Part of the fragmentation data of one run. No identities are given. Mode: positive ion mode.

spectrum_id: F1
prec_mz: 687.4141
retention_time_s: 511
Mz: [217.0972, 226.9503, 318.2416, 371.1402, 401.2291, 403.2437, 419.2010, 431.2360, 475.2667, 624.6342, 668.4318, 669.3933, 673.3774, 683.4407, 684.4411, 685.3514, 685.4323, 687.4154]
relInt: [4, 7, 4, 5, 8, 9, 4, 4, 4, 4, 4, 6, 4, 7, 18, 6, 48, 100]

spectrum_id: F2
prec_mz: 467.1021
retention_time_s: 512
Mz: [129.9860, 153.8992, 170.9951, 192.0983, 199.8194, 200.1765, 205.1158, 266.9769, 291.9037, 294.2252, 329.1719, 329.1792, 330.0071, 383.2625, 463.3089, 464.3062, 465.4288, 467.0996]
relInt: [8, 7, 7, 8, 8, 7, 7, 10, 7, 8, 13, 18, 7, 9, 11, 21, 8, 100]

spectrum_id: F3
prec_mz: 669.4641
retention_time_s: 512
Mz: [265.9641, 279.1999, 315.1515, 315.2150, 387.2226, 393.2941, 402.2313, 417.2275, 465.2090, 491.7649, 637.4667, 665.9219, 666.4700, 667.0102, 667.4586, 667.5135, 667.7255, 669.4655]
relInt: [2, 2, 2, 2, 2, 3, 3, 5, 3, 2, 2, 2, 2, 3, 8, 2, 3, 100]

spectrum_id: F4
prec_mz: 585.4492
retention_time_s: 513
Mz: [94.9607, 110.0286, 137.0120, 191.1432, 221.1369, 276.3002, 299.1552, 305.1701, 329.2098, 330.1300, 400.4029, 411.3613, 412.3600, 469.3224, 525.4104, 583.4437, 583.4767, 585.4459]
relInt: [15, 14, 26, 24, 14, 13, 13, 14, 100, 15, 14, 31, 19, 13, 18, 23, 24, 47]

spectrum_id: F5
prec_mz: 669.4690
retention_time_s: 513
Mz: [226.9504, 283.2662, 362.2478, 365.1506, 385.1963, 387.2557, 393.2871, 393.3120, 395.3639, 417.2390, 551.7377, 665.4590, 666.4517, 666.4975, 666.5278, 667.4521, 667.5482, 669.4689]
relInt: [3, 2, 1, 1, 1, 1, 1, 1, 1, 3, 1, 1, 2, 2, 2, 4, 2, 100]

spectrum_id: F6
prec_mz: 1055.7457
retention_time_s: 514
Mz: [189.9858, 226.9566, 241.0506, 265.9675, 393.2998, 394.3026, 395.3054, 495.3634, 550.9907, 632.4296, 685.4387, 686.4419, 687.4208, 688.4177, 688.4302, 702.9666, 854.6332, 990.9757]
relInt: [4, 8, 4, 11, 45, 7, 4, 4, 4, 4, 100, 36, 16, 6, 13, 4, 5, 4]

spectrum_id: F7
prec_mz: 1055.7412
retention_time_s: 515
Mz: [111.0808, 198.0926, 225.7689, 226.9477, 271.1435, 329.7740, 340.9601, 393.2975, 394.3006, 395.1897, 395.3093, 471.0191, 685.3141, 685.4395, 686.4376, 687.4384, 688.4355, 816.5779]
relInt: [5, 4, 4, 5, 5, 5, 4, 63, 33, 6, 8, 4, 4, 100, 65, 12, 8, 4]

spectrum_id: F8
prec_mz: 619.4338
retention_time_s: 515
Mz: [118.9703, 128.9303, 193.1452, 196.9441, 219.1259, 236.2371, 249.1001, 317.1824, 317.2084, 333.1552, 333.1843, 361.2039, 361.2329, 376.2083, 409.1379, 559.4119, 616.5599, 617.4762]
relInt: [27, 24, 26, 26, 26, 27, 24, 25, 25, 24, 27, 27, 33, 26, 33, 24, 25, 100]

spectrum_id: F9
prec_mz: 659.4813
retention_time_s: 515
Mz: [173.1488, 196.0243, 323.1276, 374.2028, 374.2359, 393.2918, 401.2298, 401.2962, 402.2379, 403.2447, 551.3273, 601.3229, 618.7129, 655.9521, 656.4268, 656.4768, 657.4687, 659.4796]
relInt: [7, 4, 4, 4, 4, 5, 75, 4, 22, 6, 5, 4, 4, 5, 4, 6, 100, 24]

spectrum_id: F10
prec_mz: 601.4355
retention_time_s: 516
Mz: [149.0982, 315.1554, 317.1720, 318.1806, 319.1868, 320.2042, 329.2390, 343.1752, 345.2120, 361.1776, 469.3348, 475.3098, 598.3984, 598.4570, 598.9026, 599.4396, 599.8986, 601.4435]
relInt: [17, 18, 100, 28, 43, 15, 17, 17, 26, 16, 20, 18, 30, 18, 31, 29, 20, 58]

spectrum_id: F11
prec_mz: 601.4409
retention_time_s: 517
Mz: [121.1028, 151.1395, 219.1373, 230.2844, 282.2736, 315.1588, 317.1738, 318.1767, 319.1916, 320.1944, 329.2455, 347.2224, 352.3433, 381.2614, 598.3774, 598.8984, 599.4374, 599.9037]
relInt: [6, 6, 6, 6, 7, 10, 100, 26, 13, 8, 15, 8, 6, 6, 14, 22, 15, 6]

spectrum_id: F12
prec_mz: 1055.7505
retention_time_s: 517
Mz: [175.0470, 226.9536, 281.1739, 336.0900, 343.7925, 393.2979, 394.2978, 435.3577, 522.3172, 642.3176, 685.3455, 685.4363, 686.4377, 687.4636, 688.4646, 728.8045, 911.6415, 1055.7600]
relInt: [4, 6, 5, 4, 4, 43, 13, 4, 4, 4, 8, 100, 41, 14, 6, 4, 4, 6]

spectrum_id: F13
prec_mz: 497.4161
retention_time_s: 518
Mz: [156.9435, 158.9591, 173.1210, 182.8882, 184.0787, 215.1067, 226.9577, 233.1014, 240.2691, 253.0943, 334.1855, 362.9466, 393.2960, 393.3263, 429.2092, 436.1205, 441.3806, 497.4190]
relInt: [8, 9, 7, 9, 9, 13, 17, 8, 7, 7, 9, 7, 9, 10, 7, 9, 10, 100]

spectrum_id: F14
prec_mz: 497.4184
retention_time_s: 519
Mz: [158.9664, 158.9955, 176.0191, 194.0051, 200.1376, 215.1024, 217.9555, 226.9456, 244.2868, 250.1865, 280.9010, 337.2391, 360.3230, 415.2084, 452.6696, 453.3636, 459.3786, 497.4167]
relInt: [11, 10, 12, 10, 11, 12, 11, 16, 11, 10, 11, 9, 12, 10, 11, 10, 12, 100]

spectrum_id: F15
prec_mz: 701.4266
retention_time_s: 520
Mz: [158.9624, 219.0636, 228.9635, 333.1887, 335.1821, 360.3162, 417.2220, 445.2690, 572.4568, 664.4229, 669.4803, 670.4731, 697.4775, 698.5007, 698.9940, 699.4534, 699.5007, 701.4271]
relInt: [11, 7, 5, 5, 7, 5, 20, 9, 5, 6, 11, 9, 6, 5, 6, 5, 10, 100]

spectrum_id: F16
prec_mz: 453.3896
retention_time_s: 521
Mz: [62.9307, 87.0132, 97.9503, 103.0026, 131.9590, 141.1428, 157.0826, 167.9455, 213.1494, 276.2634, 281.1698, 289.1578, 325.1840, 327.1335, 377.1822, 409.2197, 428.2035, 453.3842]
relInt: [11, 10, 9, 9, 10, 8, 9, 11, 9, 9, 10, 8, 9, 8, 12, 10, 9, 100]

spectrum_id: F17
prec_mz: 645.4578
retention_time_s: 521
Mz: [232.0572, 233.0820, 238.2201, 250.0767, 319.2945, 361.2022, 361.2332, 362.1897, 389.2172, 390.2373, 518.3117, 587.4264, 642.4243, 642.6724, 642.9161, 643.4644, 643.5069, 645.4612]
relInt: [12, 22, 10, 9, 9, 10, 15, 12, 12, 13, 11, 12, 31, 10, 22, 40, 39, 100]

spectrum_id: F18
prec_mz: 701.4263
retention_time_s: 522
Mz: [155.0754, 329.2052, 331.2214, 345.1999, 395.3018, 417.2260, 418.2288, 419.2350, 475.2461, 561.4114, 631.4833, 669.5154, 697.3529, 698.5011, 698.9677, 699.4117, 699.5046, 701.4283]
relInt: [6, 7, 7, 6, 9, 8, 7, 11, 7, 6, 7, 6, 6, 16, 18, 9, 18, 100]

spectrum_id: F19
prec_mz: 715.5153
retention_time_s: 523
Mz: [58.9771, 129.9860, 393.2828, 429.2642, 431.2672, 645.4456, 646.4445, 647.4270, 672.3734, 677.9510, 712.4592, 712.4918, 712.5388, 712.6027, 713.1310, 713.5059, 713.5287, 715.5085]
relInt: [11, 12, 11, 14, 29, 26, 13, 15, 12, 10, 23, 12, 17, 11, 11, 32, 41, 100]

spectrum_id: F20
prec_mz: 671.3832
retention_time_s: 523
Mz: [265.9619, 279.2326, 317.1729, 337.0886, 361.2101, 385.2245, 389.2453, 393.3166, 399.2142, 401.2263, 415.2410, 419.2526, 442.2458, 581.9070, 668.4343, 669.4568, 669.6436, 671.3845]
relInt: [6, 3, 5, 4, 4, 3, 3, 4, 5, 4, 3, 4, 3, 3, 5, 16, 4, 100]

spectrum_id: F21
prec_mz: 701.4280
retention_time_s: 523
Mz: [158.9625, 226.9529, 333.2067, 345.2111, 399.2155, 417.2207, 418.2236, 419.2415, 446.2734, 447.2634, 543.3735, 664.4385, 698.4852, 698.9920, 699.3961, 699.4827, 699.5263, 701.4351]
relInt: [15, 12, 9, 9, 9, 26, 9, 16, 10, 8, 10, 11, 38, 29, 12, 26, 14, 100]

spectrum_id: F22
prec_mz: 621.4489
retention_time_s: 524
Mz: [145.1086, 211.0916, 257.1244, 317.1597, 342.1602, 355.2858, 393.2953, 430.3178, 433.3333, 441.2344, 551.8235, 552.1272, 587.4559, 591.9510, 618.4552, 618.9623, 619.4534, 621.4476]
relInt: [5, 11, 5, 5, 5, 5, 7, 4, 7, 5, 4, 5, 5, 5, 8, 4, 21, 100]

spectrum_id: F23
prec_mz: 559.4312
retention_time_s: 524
Mz: [105.0776, 143.0845, 257.0957, 261.1423, 275.1613, 275.2022, 276.1696, 304.1864, 320.1545, 371.2325, 386.1759, 405.2519, 501.3864, 502.4148, 503.4071, 556.5983, 557.4257, 559.4288]
relInt: [15, 16, 15, 43, 100, 15, 23, 23, 15, 15, 15, 16, 19, 17, 18, 15, 33, 60]

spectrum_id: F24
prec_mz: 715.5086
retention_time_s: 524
Mz: [233.0795, 272.8604, 393.2929, 403.2437, 644.4343, 645.4446, 645.5046, 671.3772, 711.5283, 711.5664, 712.0891, 712.5391, 713.1536, 713.4088, 713.4727, 713.5302, 713.5958, 715.5142]
relInt: [9, 8, 17, 10, 14, 9, 8, 12, 10, 11, 9, 22, 9, 11, 11, 21, 12, 100]

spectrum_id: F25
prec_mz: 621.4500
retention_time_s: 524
Mz: [211.0931, 240.9607, 242.9599, 249.1872, 283.2820, 360.1681, 363.2101, 412.3768, 417.2528, 433.3402, 497.5016, 557.3689, 559.4599, 579.3423, 580.4604, 618.4468, 619.4642, 621.4471]
relInt: [10, 10, 10, 6, 7, 7, 7, 8, 8, 7, 6, 6, 6, 7, 7, 9, 20, 100]

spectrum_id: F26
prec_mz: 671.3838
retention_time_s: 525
Mz: [213.0950, 214.7936, 226.9486, 283.2653, 284.2802, 311.2983, 317.1630, 343.2209, 389.2337, 392.9229, 393.2914, 401.2305, 413.2414, 413.2723, 669.4627, 669.5021, 669.5487, 671.3840]
relInt: [8, 8, 13, 16, 8, 9, 10, 8, 9, 8, 9, 9, 10, 8, 24, 14, 8, 100]

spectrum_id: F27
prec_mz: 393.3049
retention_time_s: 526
Mz: [105.9646, 123.1224, 123.9733, 124.0818, 170.1052, 178.1150, 184.9978, 187.8267, 209.1203, 214.9661, 222.0882, 237.1242, 241.8394, 263.1936, 270.0638, 281.1724, 391.1936, 391.3580]
relInt: [26, 26, 27, 26, 26, 32, 23, 27, 22, 27, 22, 23, 29, 22, 23, 100, 24, 25]

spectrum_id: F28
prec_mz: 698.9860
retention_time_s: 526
Mz: [158.9642, 226.9499, 261.1138, 272.2248, 294.9421, 329.2589, 361.3134, 394.3044, 403.2401, 417.2292, 418.2288, 430.9240, 664.4327, 695.4853, 695.5414, 696.5045, 696.9216, 698.9902]
relInt: [5, 11, 4, 4, 5, 5, 5, 5, 5, 7, 4, 4, 7, 8, 5, 5, 4, 100]

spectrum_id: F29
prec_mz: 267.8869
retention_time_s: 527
Mz: [151.8617, 153.8581, 183.8340, 185.8284, 187.8314, 189.8743, 197.8755, 209.8727, 213.8413, 215.8401, 221.8548, 223.8497, 229.8499, 231.8482, 233.8437, 239.8444, 241.8484, 243.8436]
relInt: [70, 36, 36, 45, 23, 19, 27, 53, 30, 34, 33, 18, 40, 79, 28, 100, 93, 17]

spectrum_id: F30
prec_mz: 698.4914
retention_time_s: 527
Mz: [226.9544, 249.2073, 325.1905, 331.2279, 362.9215, 365.1362, 393.2924, 417.2217, 420.2375, 430.9151, 445.3004, 664.4331, 694.9741, 695.4753, 696.4761, 696.5490, 696.6259, 698.4908]
relInt: [5, 3, 2, 3, 2, 2, 2, 2, 2, 2, 2, 4, 2, 6, 4, 2, 2, 100]

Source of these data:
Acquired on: maXis
Study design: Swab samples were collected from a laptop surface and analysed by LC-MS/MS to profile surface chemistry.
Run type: blank
Title: laptop v3
